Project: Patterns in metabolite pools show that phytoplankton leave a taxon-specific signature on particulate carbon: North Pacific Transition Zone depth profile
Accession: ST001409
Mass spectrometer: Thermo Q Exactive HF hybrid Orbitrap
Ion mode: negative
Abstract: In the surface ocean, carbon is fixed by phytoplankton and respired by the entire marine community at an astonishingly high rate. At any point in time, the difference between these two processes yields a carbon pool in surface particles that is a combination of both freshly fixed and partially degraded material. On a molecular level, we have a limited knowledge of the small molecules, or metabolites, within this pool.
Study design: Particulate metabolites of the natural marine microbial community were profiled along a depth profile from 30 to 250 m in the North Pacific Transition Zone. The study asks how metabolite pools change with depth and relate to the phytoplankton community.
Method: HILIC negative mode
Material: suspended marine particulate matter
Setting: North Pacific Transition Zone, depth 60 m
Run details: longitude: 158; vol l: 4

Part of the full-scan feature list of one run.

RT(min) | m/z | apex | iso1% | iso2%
0.09 | 72.008 | 4.6e5 | - | -
0.09 | 98.024 | 4.2e5 | - | -
0.09 | 100.039 | 3.3e5 | - | -
0.09 | 162.893 | 3.1e5 | - | -
0.09 | 114.019 | 3.1e5 | - | -
0.09 | 68.995 | 2.8e5 | - | -
0.09 | 137.035 | 2.5e5 | - | -
0.09 | 96.008 | 2.4e5 | - | -
0.09 | 115.003 | 2.1e5 | - | -
0.09 | 74.024 | 2.1e5 | - | -
0.09 | 110.024 | 2.1e5 | - | -
0.09 | 125.024 | 1.9e5 | - | -
0.09 | 100.003 | 1.5e5 | - | -
0.09 | 128.034 | 1.4e5 | - | -
0.09 | 129.018 | 1.4e5 | - | -
0.09 | 160.896 | 1.4e5 | - | -
0.09 | 155.035 | 1.3e5 | - | -
0.09 | 126.019 | 1.2e5 | - | -
0.09 | 103.003 | 1.1e5 | - | -
0.09 | 112.003 | 9.1e4 | - | -
0.09 | 180.989 | 8.8e4 | - | -
0.13 | 98.955 | 2.0e5 | - | -
0.13 | 87.019 | 1.5e5 | - | -
0.15 | 246.057 | 4.2e5 | - | -
0.15 | 328.017 | 3.7e5 | - | -
0.15 | 196.064 | 1.7e5 | - | -
0.16 | 169.833 | 2.5e5 | - | -
0.16 | 96.911 | 2.2e5 | - | -
0.16 | 157.015 | 2.1e5 | - | -
0.18 | 82.040 | 1.7e5 | - | -
0.18 | 154.087 | 1.6e5 | - | -
0.19 | 308.048 | 1.4e5 | - | -
0.21 | 61.010 | 2.3e5 | - | -
0.21 | 102.055 | 1.2e5 | - | -
0.21 | 214.081 | 8.6e4 | - | -
0.22 | 112.998 | 3.6e5 | - | -
0.22 | 61.003 | 2.3e5 | - | -
0.22 | 132.867 | 1.8e5 | - | -
0.22 | 111.019 | 1.3e5 | - | -
0.22 | 134.864 | 1.2e5 | - | -
0.24 | 61.027 | 3.6e5 | - | -
0.24 | 227.608 | 2.5e5 | - | -
0.24 | 60.978 | 2.0e5 | - | -
0.26 | 143.034 | 2.3e5 | - | -
0.26 | 199.170 | 1.4e5 | - | -
0.27 | 61.037 | 1.5e5 | - | -
0.29 | 194.906 | 1.8e5 | - | -
0.29 | 158.911 | 1.6e5 | - | -
0.30 | 213.073 | 1.3e5 | - | -
0.32 | 158.008 | 1.6e5 | - | -
0.33 | 167.053 | 1.2e5 | - | -
0.35 | 325.185 | 1.4e5 | - | -
0.37 | 227.604 | 1.9e5 | - | -
0.37 | 130.930 | 1.1e5 | - | -
0.38 | 311.169 | 1.4e5 | - | -
0.38 | 118.926 | 8.9e4 | - | -
0.40 | 60.948 | 3.9e5 | - | -
0.40 | 61.004 | 2.0e5 | - | -
0.40 | 125.899 | 1.6e5 | - | -
0.43 | 206.047 | 2.0e5 | - | -
0.43 | 171.066 | 1.8e5 | - | -
0.44 | 132.056 | 4.5e5 | - | -
0.44 | 82.029 | 3.0e5 | - | -
0.44 | 110.035 | 2.6e5 | - | -
0.44 | 81.045 | 2.5e5 | - | -
0.44 | 99.019 | 2.0e5 | - | -
0.44 | 154.087 | 1.6e5 | - | -
0.46 | 60.957 | 3.6e5 | - | -
0.46 | 268.072 | 1.2e5 | - | -
0.47 | 143.071 | 1.3e5 | - | -
0.49 | 377.143 | 3.1e5 | - | -
0.49 | 61.007 | 1.7e5 | - | -
0.49 | 138.019 | 1.5e5 | - | -
0.49 | 355.099 | 9.6e4 | - | -
0.54 | 60.975 | 2.1e5 | - | -
0.54 | 72.992 | 1.7e5 | - | -
0.57 | 61.036 | 3.8e5 | - | -
0.57 | 117.055 | 8.6e4 | - | -
0.58 | 99.925 | 1.5e5 | - | -
0.61 | 125.899 | 2.2e5 | - | -
0.61 | 227.596 | 2.0e5 | - | -
0.61 | 95.979 | 1.4e5 | - | -
0.61 | 99.044 | 1.1e5 | - | -
0.63 | 311.169 | 1.3e5 | - | -
0.66 | 64.000 | 1.6e5 | - | -
0.69 | 61.027 | 3.6e5 | - | -
0.70 | 107.035 | 2.4e5 | - | -
0.70 | 91.029 | 1.9e5 | - | -
0.70 | 117.091 | 1.1e5 | - | -
0.70 | 302.035 | 1.0e5 | - | -
0.72 | 268.071 | 1.4e5 | - | -
0.72 | 102.055 | 1.3e5 | - | -
0.73 | 60.980 | 2.6e5 | - | -
0.73 | 130.930 | 1.1e5 | - | -
0.77 | 560.877 | 1.2e5 | - | -
0.78 | 428.837 | 1.5e5 | - | -
0.78 | 348.870 | 1.3e5 | - | -
0.78 | 116.906 | 9.4e4 | - | -
0.80 | 421.169 | 1.1e5 | - | -
0.83 | 60.974 | 1.8e5 | - | -
0.83 | 61.011 | 1.7e5 | - | -
0.84 | 61.004 | 2.5e5 | - | -
0.84 | 227.590 | 2.3e5 | - | -
0.86 | 61.006 | 1.5e5 | - | -
0.87 | 112.985 | 1.0e5 | - | -
0.89 | 60.978 | 1.5e5 | - | -
0.89 | 154.087 | 1.3e5 | - | -
0.92 | 72.992 | 1.6e5 | - | -
0.92 | 160.911 | 1.3e5 | - | -
0.92 | 158.911 | 1.1e5 | - | -
0.92 | 118.903 | 1.0e5 | - | -
0.93 | 348.870 | 1.4e5 | - | -
0.95 | 426.839 | 1.7e5 | - | -
0.95 | 213.073 | 1.1e5 | - | -
1.03 | 428.837 | 1.5e5 | - | -
1.04 | 102.055 | 1.5e5 | - | -
1.04 | 560.876 | 1.2e5 | - | -
1.04 | 105.935 | 8.0e4 | - | -
1.07 | 250.037 | 1.0e5 | - | -
1.07 | 241.997 | 9.6e4 | - | -
1.09 | 238.109 | 1.5e5 | - | -
1.09 | 246.058 | 1.5e5 | - | -
1.10 | 72.992 | 1.3e5 | - | -
1.12 | 227.582 | 2.3e5 | - | -
1.12 | 60.976 | 1.5e5 | - | -
1.12 | 154.087 | 1.3e5 | - | -
1.12 | 61.037 | 1.2e5 | - | -
1.12 | 132.867 | 1.2e5 | - | -
1.12 | 79.956 | 9.7e4 | - | -
1.13 | 61.018 | 2.8e5 | - | -
1.18 | 121.051 | 1.3e5 | - | -
1.18 | 268.072 | 1.1e5 | - | -
1.18 | 92.024 | 9.5e4 | - | -
1.19 | 81.045 | 1.4e5 | - | -
1.19 | 114.019 | 1.0e5 | - | -
1.21 | 130.930 | 8.8e4 | - | -
1.24 | 111.019 | 9.9e4 | - | -
1.25 | 212.835 | 1.9e5 | - | -
1.25 | 421.169 | 1.0e5 | - | -
1.27 | 158.911 | 1.2e5 | - | -
1.27 | 151.039 | 1.2e5 | - | -
1.27 | 127.896 | 8.0e4 | - | -
1.28 | 72.992 | 1.4e5 | - | -
1.28 | 281.249 | 1.3e5 | - | -
1.28 | 311.169 | 1.1e5 | - | -
1.30 | 138.019 | 1.4e5 | - | -
1.30 | 112.985 | 9.7e4 | - | -
1.30 | 99.044 | 8.5e4 | - | -
1.32 | 60.974 | 2.2e5 | - | -
1.33 | 61.009 | 1.3e5 | - | -
1.35 | 60.957 | 3.4e5 | - | -
1.35 | 428.837 | 1.6e5 | - | -
1.36 | 61.010 | 1.6e5 | - | -
1.38 | 227.578 | 2.0e5 | - | -
1.38 | 123.055 | 1.5e5 | - | -
1.38 | 61.037 | 1.4e5 | - | -
1.38 | 105.935 | 1.2e5 | - | -
1.38 | 119.034 | 1.0e5 | - | -
1.41 | 171.066 | 1.5e5 | - | -
1.42 | 143.071 | 9.7e4 | - | -
1.42 | 117.928 | 9.0e4 | - | -
1.44 | 61.017 | 4.1e5 | - | -
1.44 | 95.979 | 1.6e5 | - | -
1.47 | 61.998 | 2.2e5 | - | -
1.47 | 426.839 | 2.0e5 | - | -
1.50 | 109.040 | 4.4e5 | - | -
1.50 | 89.023 | 1.8e5 | - | -
1.50 | 302.036 | 1.0e5 | - | -
1.51 | 132.056 | 3.6e5 | - | -
1.51 | 120.056 | 1.9e5 | - | -
1.51 | 132.867 | 1.5e5 | - | -
1.51 | 111.019 | 7.6e4 | - | -
1.53 | 300.128 | 2.6e5 | - | -
1.53 | 154.087 | 1.5e5 | - | -
1.53 | 167.053 | 1.1e5 | - | -
1.53 | 138.019 | 9.5e4 | - | -
1.54 | 278.143 | 3.3e5 | - | -
1.54 | 61.027 | 3.2e5 | - | -
1.54 | 247.171 | 2.7e5 | - | -
1.54 | 227.202 | 1.8e5 | - | -
1.54 | 118.903 | 1.2e5 | - | -
1.56 | 293.176 | 4.5e5 | 30 | -
1.56 | 165.040 | 1.6e5 | - | -
1.57 | 199.170 | 3.7e5 | - | -
1.57 | 331.192 | 3.4e5 | - | -
1.57 | 338.239 | 2.6e5 | - | -
1.57 | 329.176 | 1.1e5 | - | -
1.57 | 117.928 | 1.0e5 | - | -
1.59 | 61.027 | 3.3e5 | - | -
1.59 | 347.187 | 1.6e5 | - | -
1.59 | 261.150 | 1.2e5 | - | -
1.59 | 336.224 | 1.1e5 | - | -
1.61 | 268.072 | 1.5e5 | - | -
1.61 | 370.229 | 1.3e5 | - | -
1.62 | 247.134 | 3.4e5 | - | -
1.62 | 60.980 | 2.6e5 | - | -
1.62 | 401.089 | 2.1e5 | - | -
1.64 | 60.975 | 1.8e5 | - | -
1.64 | 263.129 | 1.6e5 | - | -
1.64 | 112.985 | 9.8e4 | - | -
